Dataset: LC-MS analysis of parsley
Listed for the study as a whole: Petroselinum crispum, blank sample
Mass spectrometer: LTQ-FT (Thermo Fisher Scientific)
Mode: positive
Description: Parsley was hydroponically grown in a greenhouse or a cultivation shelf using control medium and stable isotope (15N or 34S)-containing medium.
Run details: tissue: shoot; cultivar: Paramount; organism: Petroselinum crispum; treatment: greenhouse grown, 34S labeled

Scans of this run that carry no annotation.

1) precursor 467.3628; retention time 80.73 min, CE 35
strong (>30%): 234.1760 235.2220
medium (5-30%): 451.1807 450.4276 439.3015 293.1128 341.3603 350.0760 324.7012 385.4209
weak (<5%): 399.3065 411.2261 410.4166 375.0355

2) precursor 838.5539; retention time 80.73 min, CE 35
strong (>30%): 313.3417 541.2472 575.4758 337.2391
medium (5-30%): 565.2714 803.4066 821.4383 574.7579
weak (<5%): 540.5450 314.3713 539.7386 593.2587 337.8687 339.3318

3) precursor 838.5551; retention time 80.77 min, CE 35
strong (>30%): 313.3465 575.4173 541.3746 337.2778 565.2933
medium (5-30%): 540.5815 803.4532 467.3953 821.4662 491.2895
weak (<5%): 593.1301 371.3327 244.9229 644.6194

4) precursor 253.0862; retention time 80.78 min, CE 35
strong (>30%): 150.9700
medium (5-30%): 225.2535 238.1196 128.9708 197.0722 235.1788
weak (<5%): 210.1293 169.1520 207.2323 152.0370 251.2384 107.0963 171.0027 185.0815

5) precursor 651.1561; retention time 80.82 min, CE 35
strong (>30%): 271.0381 519.0911
medium (5-30%): 565.1667
weak (<5%): 433.1497 403.1476 475.0395

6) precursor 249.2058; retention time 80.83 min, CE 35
strong (>30%): 173.1474 231.0941
medium (5-30%): 174.9929 117.0087 191.0382 234.2176
weak (<5%): 123.0462 189.0278 207.1463 232.0560 100.9333 147.1785 202.7901 193.2068

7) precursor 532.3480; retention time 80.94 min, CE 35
strong (>30%): 282.2533 497.4059 353.3926
medium (5-30%): 414.9892 397.0781 352.7899 514.1349 387.4622 335.2567 424.9708 191.0220 261.0330 515.0359 294.0084

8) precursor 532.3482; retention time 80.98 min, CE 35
strong (>30%): 497.3491 353.2073 514.3634
medium (5-30%): 509.5651 515.5400 428.7921 503.3325 308.1576 334.6723 473.8953 411.4910 486.7350 340.3721 320.8593

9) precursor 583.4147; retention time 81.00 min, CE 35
strong (>30%): 491.3812
medium (5-30%): 565.4189 221.1548 425.4277 477.4185 377.3001 399.3256
weak (<5%): 385.4077 547.4174 209.1210 375.3245 247.2907 207.1984 359.2590

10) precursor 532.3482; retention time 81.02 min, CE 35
strong (>30%): 497.4063 353.2287 514.4377
medium (5-30%): 282.2874 335.0727 261.1780 515.1877 346.3480 280.3303 348.2307 160.9015 299.2266
weak (<5%): 323.1026 380.1452

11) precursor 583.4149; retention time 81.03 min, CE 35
strong (>30%): 491.4319
medium (5-30%): 565.4684 221.1167 425.3979 377.2796 477.4371
weak (<5%): 399.3715 209.1771 385.3408 375.2581 364.3537 235.1658 547.3695 247.1754

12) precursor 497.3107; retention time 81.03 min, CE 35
strong (>30%): 335.2680 479.3115 443.3537
medium (5-30%): 461.4039 261.2572 369.3207 351.3259 243.1155 387.4205 303.2736 173.1062 333.3307 341.3110 327.2662

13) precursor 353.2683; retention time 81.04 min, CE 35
strong (>30%): 261.3190 335.3155
medium (5-30%): 243.1924 279.2306 151.0222 163.0850 173.2099
weak (<5%): 317.2542 159.0869 148.9849 187.1318 201.1424 257.2484 263.2611

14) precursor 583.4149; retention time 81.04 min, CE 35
strong (>30%): 491.3747 565.4547
medium (5-30%): 221.2459 492.4151 566.5085 425.3410 377.2903 477.3442 399.2939 547.4156
weak (<5%): 209.0791 207.1591 364.2909 509.3501

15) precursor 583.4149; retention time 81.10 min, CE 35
strong (>30%): 491.3495
medium (5-30%): 565.4374 221.2427 425.4514 385.3862 377.2693 477.3879
weak (<5%): 399.3482 364.2043 209.1194 375.3976 547.5075 247.2896 359.2360

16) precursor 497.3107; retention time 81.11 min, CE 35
strong (>30%): 335.3650 479.2924 443.3167
medium (5-30%): 461.3503 369.2895 261.2823 351.2675 243.2574 387.2970 303.3726 405.3206 341.3941 187.0995 173.0411

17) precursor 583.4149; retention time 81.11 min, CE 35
strong (>30%): 491.3588 492.3482 565.3776
medium (5-30%): 221.0529 566.4302 425.3317 377.3393 477.3635 385.3109 509.2932 209.0786 375.3481
weak (<5%): 547.4620 207.1696

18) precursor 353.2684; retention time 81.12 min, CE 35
strong (>30%): 261.2334 335.3751
medium (5-30%): 243.2748 279.1899
weak (<5%): 163.0683 187.1708 317.3215 177.1796 173.2039 263.2244 123.1121 149.1148 201.2287 159.0113

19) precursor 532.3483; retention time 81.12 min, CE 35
strong (>30%): 515.5784 516.2350 509.9444 403.3154 357.6851 498.4683
medium (5-30%): 321.2396 299.2324 497.4687 362.2290 353.3863 298.2332 343.2637 502.5221

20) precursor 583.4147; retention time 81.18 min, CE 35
strong (>30%): 491.3704 565.4284
medium (5-30%): 221.1317 492.4158 566.4675 425.3571 477.3710 377.3490 385.2955 375.2489 209.1794 207.1482
weak (<5%): 376.7222 547.4713

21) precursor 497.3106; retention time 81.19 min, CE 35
strong (>30%): 335.2610 479.3370 443.3235
medium (5-30%): 461.3666 261.2555 351.2800 369.4124 243.2749 315.3865 303.2934 327.3304 317.3234 405.3899 173.1442

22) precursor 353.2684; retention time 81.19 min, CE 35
strong (>30%): 261.2010 335.3023
medium (5-30%): 243.1803 279.2720 173.0647 163.0573 317.3257
weak (<5%): 177.1012 159.0587 135.0632 149.0360 263.2172 187.0644 151.0742

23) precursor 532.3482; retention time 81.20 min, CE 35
strong (>30%): 515.4229 335.3333 452.2194 325.2483 291.2087 403.1603 418.8446 460.8979 340.2296 487.8638 459.4835
medium (5-30%): 378.3925 431.4827 445.1783

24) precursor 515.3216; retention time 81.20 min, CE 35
strong (>30%): 497.4241 319.3330
medium (5-30%): 353.2991 470.4547 483.2352 502.4262 325.3946 253.2118 327.0403 498.2220 182.7859 265.2322 333.2551 329.3256

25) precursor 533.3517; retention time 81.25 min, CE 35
strong (>30%): 498.0946 515.2847 353.2443 283.3266 362.2597 523.9755 409.0200 203.1534 471.8260 475.1929 354.3730 369.8837 417.0220 348.2937

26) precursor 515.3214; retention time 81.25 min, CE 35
strong (>30%): 497.1961 405.4246 437.1258 461.4176 353.2568
medium (5-30%): 457.0441 479.0672 483.2522 427.3444 410.8660 376.0325 181.0281 348.9968 441.2675

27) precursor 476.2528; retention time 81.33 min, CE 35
strong (>30%): 271.8957 368.8052 271.1116
medium (5-30%): 459.2902 417.2868 388.3962 350.7695 364.1676 277.0896 314.1672 411.1920 457.3394 440.9058 439.7488

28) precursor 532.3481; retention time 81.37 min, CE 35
strong (>30%): 335.3878
medium (5-30%): 514.3710 497.2900 430.9630 515.1525
weak (<5%): 177.1221 488.4063 390.4184 448.4236 471.3992 183.1914 324.0428 251.1791

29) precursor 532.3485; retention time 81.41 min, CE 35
strong (>30%): 335.3726 282.3498
medium (5-30%): 353.2180 515.0942 514.3411 366.7330 163.0409 497.1605 502.4183 319.2203 253.1273 473.5641
weak (<5%): 483.5314 487.1795

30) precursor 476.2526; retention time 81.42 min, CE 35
strong (>30%): 458.6518 272.0275 351.0945
medium (5-30%): 271.1025 369.1034 277.0481 459.5185 461.9668 467.3150 427.8669 314.3858 433.3581 373.2849 313.1167

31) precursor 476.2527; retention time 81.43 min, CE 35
strong (>30%): 458.8994 369.0653
medium (5-30%): 350.9919 458.2890 272.1196 277.0357 409.1230 297.3185 452.8722 434.2769 270.9495 441.1703
weak (<5%): 459.6736 169.0854

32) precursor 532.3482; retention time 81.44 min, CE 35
strong (>30%): 514.2609 261.2345 366.7618 497.0928 487.3104 353.1384 440.5038 515.6028 449.8155 472.5459 457.7399
medium (5-30%): 383.7766 268.2490 151.0508

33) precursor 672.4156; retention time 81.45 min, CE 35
strong (>30%): 331.0541 654.2870 492.7078 655.2798 625.2595 612.7455 663.2972 542.3134 611.9418 428.2115 662.5839 432.1512 333.0365 313.3221

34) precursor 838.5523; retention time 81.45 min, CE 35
strong (>30%): 313.3358 541.3580 575.6653 337.3181 565.3124
medium (5-30%): 803.5292 821.5192 577.4828 575.0456 263.1414 540.7460 467.1605 794.5460 785.4695

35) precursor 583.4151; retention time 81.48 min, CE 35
strong (>30%): 491.3878
medium (5-30%): 565.4214 425.4072 221.2030 377.3684 399.3899 477.4400
weak (<5%): 385.3923 247.1904 375.2646 364.2788 547.3998 222.9935 275.1445

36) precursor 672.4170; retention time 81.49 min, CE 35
strong (>30%): 313.1376 331.1577 654.4745 295.2800
medium (5-30%): 626.2734 588.3819 612.0817 327.1523 636.4623 505.4726 652.2827 253.2693 598.2592 490.6841

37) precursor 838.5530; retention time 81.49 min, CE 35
strong (>30%): 313.3237 575.5638 541.2421 337.3264
medium (5-30%): 565.3791 803.4455 821.5151 331.1831 820.7065 574.8428 539.1843
weak (<5%): 467.0930 704.9137 676.4619

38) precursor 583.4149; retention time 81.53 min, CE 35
strong (>30%): 491.4053
medium (5-30%): 565.3945 221.1099 425.2869
weak (<5%): 385.4500 547.4710 377.3382 399.2606 477.5143 375.2761 364.2795 209.0721 247.0713 235.1193

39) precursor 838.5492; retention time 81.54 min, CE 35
strong (>30%): 541.2842 575.5042 565.3184 337.2822
medium (5-30%): 803.3464 821.4428 467.2335 540.6014 558.5112 263.1213
weak (<5%): 437.2568 794.5296 574.2751 257.0813

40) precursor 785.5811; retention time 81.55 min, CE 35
strong (>30%): 767.2308 644.4654 623.4335 697.6100 696.5195
medium (5-30%): 657.4151 602.6306 357.1714 655.3582 367.1409 521.3946 604.1952 377.3885 294.2400

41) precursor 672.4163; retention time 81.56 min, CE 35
strong (>30%): 331.2599 587.2418 653.8350 655.0950 609.6955 366.2289 492.3525 568.3056 428.3099 629.2668
medium (5-30%): 624.3832 470.1768 324.9672 583.5351

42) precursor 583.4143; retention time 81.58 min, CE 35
strong (>30%): 491.4335
medium (5-30%): 565.3924 221.1479 425.3179 399.3680
weak (<5%): 385.3803 477.3911 377.3210 509.3607 209.2300 247.2561 175.0510 265.1547 235.1825

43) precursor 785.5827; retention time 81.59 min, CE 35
strong (>30%): 623.5580 644.4939 767.7911 605.4751 569.1455
medium (5-30%): 742.3776 522.4114 490.4343 345.0917 503.4528 523.1158 611.0433 375.4617 725.2772

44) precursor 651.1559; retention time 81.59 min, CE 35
strong (>30%): 271.1284 519.1975
medium (5-30%): 565.1532
weak (<5%): 433.1385 632.8084

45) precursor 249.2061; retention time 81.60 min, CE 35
strong (>30%): 173.0077
medium (5-30%): 114.9419 231.0297 116.9585
weak (<5%): 100.9742 217.2067 193.1757 191.1265 189.2114

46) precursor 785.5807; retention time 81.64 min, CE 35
strong (>30%): 623.4206
medium (5-30%): 644.6285 622.4689 605.4908 749.5764 682.3690 504.6577 513.1285 766.8039 253.2314 543.4873 491.5262
weak (<5%): 739.3375 259.1121

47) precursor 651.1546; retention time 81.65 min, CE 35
strong (>30%): 271.0622 519.1812
medium (5-30%): 565.1989
weak (<5%): 433.2086 475.1859 313.1385

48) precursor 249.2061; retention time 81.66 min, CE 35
strong (>30%): 173.0984 114.8996
medium (5-30%): 231.1391 116.9956 174.9772 100.8857 216.9863
weak (<5%): 221.1593 188.9971 203.0960 193.0448 134.9882 205.0660

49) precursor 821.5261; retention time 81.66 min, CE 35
strong (>30%): 762.2559 803.4495
medium (5-30%): 541.3391 777.4925 289.3587 789.5042 331.3095 763.5456 296.3452
weak (<5%): 492.6859 733.6887 691.2242 575.7426 638.3699

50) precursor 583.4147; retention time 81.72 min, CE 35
strong (>30%): 492.5064 491.4944
medium (5-30%): 566.4612 565.8066 221.1457 425.3066 222.1662 426.3168 478.5075 376.4229
weak (<5%): 548.4832 357.2723 207.0530 400.4271

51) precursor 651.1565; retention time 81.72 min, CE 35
strong (>30%): 271.1424 519.0754
weak (<5%): 433.2131 565.0554 475.0388

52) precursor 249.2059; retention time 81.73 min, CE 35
strong (>30%): 173.1256 114.8930
medium (5-30%): 231.0656 116.9434 175.0195 100.9268 217.0708
weak (<5%): 193.0839 159.0977

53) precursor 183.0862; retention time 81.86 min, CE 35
strong (>30%): 164.9533 147.0455
medium (5-30%): 129.0044
weak (<5%): 68.9033 141.8941 104.9562 99.0025 111.0334 123.0024

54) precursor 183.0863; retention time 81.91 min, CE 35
strong (>30%): 164.9846 146.9614
medium (5-30%): 128.9637
weak (<5%): 105.0564 110.9648 68.9357 141.9411 98.9686

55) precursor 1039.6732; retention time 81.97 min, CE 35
strong (>30%): 520.3576 502.4370
medium (5-30%): 623.3175 534.3887

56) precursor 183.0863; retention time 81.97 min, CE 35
strong (>30%): 165.0243 146.9746
medium (5-30%): 128.9957
weak (<5%): 104.9158 68.9166 110.9926 98.9630 138.9481

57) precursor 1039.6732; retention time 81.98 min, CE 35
strong (>30%): 520.3743 502.4340 521.4897
medium (5-30%): 503.3811 623.2594
weak (<5%): 534.3943 535.4467

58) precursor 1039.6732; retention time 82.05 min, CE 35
strong (>30%): 520.3995 502.3930
medium (5-30%): 623.3657 534.4142

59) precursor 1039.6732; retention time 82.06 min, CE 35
strong (>30%): 520.3926 502.4298
medium (5-30%): 521.4381 623.2382 503.4553 534.3495
weak (<5%): 535.5247 624.3349 980.5322

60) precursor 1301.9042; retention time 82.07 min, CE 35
strong (>30%): 782.5134 520.3781
medium (5-30%): 502.4728 885.3909 534.3917
weak (<5%): 796.4681 1242.6666

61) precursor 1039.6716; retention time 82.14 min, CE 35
strong (>30%): 520.3051 502.3450
medium (5-30%): 623.2953 534.4799
weak (<5%): 980.4158

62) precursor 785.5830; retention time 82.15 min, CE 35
strong (>30%): 623.4744
medium (5-30%): 622.5069 605.3623
weak (<5%): 604.3557 767.5091 749.4644

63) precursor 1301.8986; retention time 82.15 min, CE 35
strong (>30%): 782.5886 520.4382
medium (5-30%): 502.4159 781.9460 885.3586 796.5659 534.3593 1242.5387
weak (<5%): 703.2261

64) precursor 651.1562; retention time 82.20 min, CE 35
strong (>30%): 271.1146 519.1691
weak (<5%): 565.1592 433.1425 475.1007 403.1157 501.2916

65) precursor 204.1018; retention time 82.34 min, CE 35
strong (>30%): 189.0344
medium (5-30%): 188.0790 147.0364
weak (<5%): 163.0464 176.1136 174.0795 148.1040 107.0266

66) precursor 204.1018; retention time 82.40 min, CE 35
strong (>30%): 189.0206
medium (5-30%): 188.0460
weak (<5%): 147.0353 174.0182 163.0294 176.0838 135.0935 107.0700 144.0294 162.0272

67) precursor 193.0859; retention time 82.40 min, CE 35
strong (>30%): 162.9640 164.9369
medium (5-30%): 135.0819 150.9788 139.0661 161.0372 105.0118
weak (<5%): 151.9404 106.9511 133.0491 175.0360 137.0362

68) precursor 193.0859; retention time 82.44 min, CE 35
strong (>30%): 162.9789 164.9939
medium (5-30%): 134.9787 151.0442 161.0630 138.9710
weak (<5%): 104.9371 152.0372 106.9405 174.9749 132.9903 136.9829

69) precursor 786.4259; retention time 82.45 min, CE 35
strong (>30%): 624.4174
medium (5-30%): 623.5933 606.4315
weak (<5%): 622.5005 605.5778

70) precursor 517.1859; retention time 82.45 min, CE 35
strong (>30%): 499.4278 498.2786 323.2740 291.0048 506.6508 485.4514
medium (5-30%): 442.9474 371.3669 381.3425 347.2821 414.4335 204.8764 182.1373 401.2972

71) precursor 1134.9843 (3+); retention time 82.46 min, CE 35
strong (>30%): 1283.0306 1458.5479 1440.6599 1050.5242 1209.6632 1459.2108 821.1774
medium (5-30%): 1364.5638 994.5391 1407.8617 1107.4756 1302.7227 819.9349 1487.6188

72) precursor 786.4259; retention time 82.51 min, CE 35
strong (>30%): 624.4162
medium (5-30%): 623.5272 606.4929
weak (<5%): 622.3288 605.5510

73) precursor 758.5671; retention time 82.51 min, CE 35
strong (>30%): 496.5464 478.4378 502.7111 533.4880 722.9525 714.3231
medium (5-30%): 645.6411 494.1388 631.3944 740.4579 573.5231 241.1258 467.1537 281.2454

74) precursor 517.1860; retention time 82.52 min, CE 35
strong (>30%): 323.1966 291.1823
medium (5-30%): 498.9649 499.5983 500.9669 160.9586 329.2665
weak (<5%): 424.6542 426.2538 284.9839 443.5391 480.8696 485.0168 327.3626

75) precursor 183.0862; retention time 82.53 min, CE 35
strong (>30%): 164.9567 146.9628
medium (5-30%): 129.0149
weak (<5%): 68.9828 123.0573 110.8918 98.9758 138.9334

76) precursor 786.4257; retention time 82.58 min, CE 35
strong (>30%): 624.3749
medium (5-30%): 606.4210 623.4857
weak (<5%): 622.3818 768.5089 605.5342

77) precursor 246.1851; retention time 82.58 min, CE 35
strong (>30%): 121.9666 104.9681
medium (5-30%): 148.0067
weak (<5%): 190.1755 97.0377 124.9852

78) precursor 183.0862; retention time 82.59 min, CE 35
strong (>30%): 164.9626 147.0118
medium (5-30%): 128.9885
weak (<5%): 123.0872 68.9837 111.0025 98.9898

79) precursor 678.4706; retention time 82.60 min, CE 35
strong (>30%): 660.5223 491.4913 519.4614 422.4744
medium (5-30%): 618.4665 496.5488 537.1046 659.7325 429.2267 635.4274 560.5285 516.5030 446.4028 494.0740

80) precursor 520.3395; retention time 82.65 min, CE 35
strong (>30%): 502.4196 184.1059
weak (<5%): 272.0788

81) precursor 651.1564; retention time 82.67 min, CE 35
strong (>30%): 271.0717 519.1987
medium (5-30%): 433.0878 565.0647
weak (<5%): 475.1251 633.1315

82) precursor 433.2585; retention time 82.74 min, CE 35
strong (>30%): 251.1297 415.1594 271.1614
medium (5-30%): 269.1473 215.0565 233.1707 386.6593 217.2580 390.4376 405.2065 147.1764
weak (<5%): 373.4014 164.8395 137.1258

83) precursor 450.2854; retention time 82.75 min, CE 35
strong (>30%): 432.2416 392.3939
medium (5-30%): 401.4005 252.1633 252.8096 181.8527 361.6976 325.0736 264.2961 422.1876 185.1801 337.1273 302.0717
weak (<5%): 314.3170

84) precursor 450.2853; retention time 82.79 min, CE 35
strong (>30%): 432.7299
medium (5-30%): 314.2654 363.1024 349.0707 308.0954 210.1082 336.3090 306.3835 392.3067 367.3476 266.7399 353.3947 373.3426 375.3591

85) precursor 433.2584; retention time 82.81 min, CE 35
strong (>30%): 251.2042 415.0758
medium (5-30%): 269.0191 233.2177 271.1142 215.0883 147.0558
weak (<5%): 164.9631 418.2314 154.9151 173.0934 136.9954 239.1669 373.3008

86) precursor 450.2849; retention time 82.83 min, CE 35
strong (>30%): 433.1088 432.1704 242.2758
medium (5-30%): 358.8007 414.8669 200.1900 267.8983 207.1310 342.3956 256.1167 406.2083 325.8207 386.7354 392.3325

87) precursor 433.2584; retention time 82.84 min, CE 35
strong (>30%): 252.2831 416.2974 251.1924 184.1048 402.3180 216.0598
medium (5-30%): 424.8826 147.1723 270.1405 405.1632 272.2079 196.1120 349.0182 137.0504

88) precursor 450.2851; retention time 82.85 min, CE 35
strong (>30%): 433.2537
medium (5-30%): 393.3183 334.9420 377.2355 415.2723 407.3607 255.1307 395.4412 293.1104 348.3013 433.9663 397.3608 289.1898 367.9482

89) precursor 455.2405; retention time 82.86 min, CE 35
strong (>30%): 291.2014

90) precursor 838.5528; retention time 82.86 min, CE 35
strong (>30%): 313.3435 541.3145 575.4738
medium (5-30%): 337.2809 565.4495 803.3846 539.4445 577.4344 467.0753
weak (<5%): 593.5031 820.2726 821.4066 564.5495 558.8160

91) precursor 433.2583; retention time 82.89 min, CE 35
strong (>30%): 251.1961 252.1411 416.2056 270.1260
medium (5-30%): 216.1178 234.1406 425.0530 183.9449 402.1866 233.1242 269.0444 223.0209 147.9168 417.1102
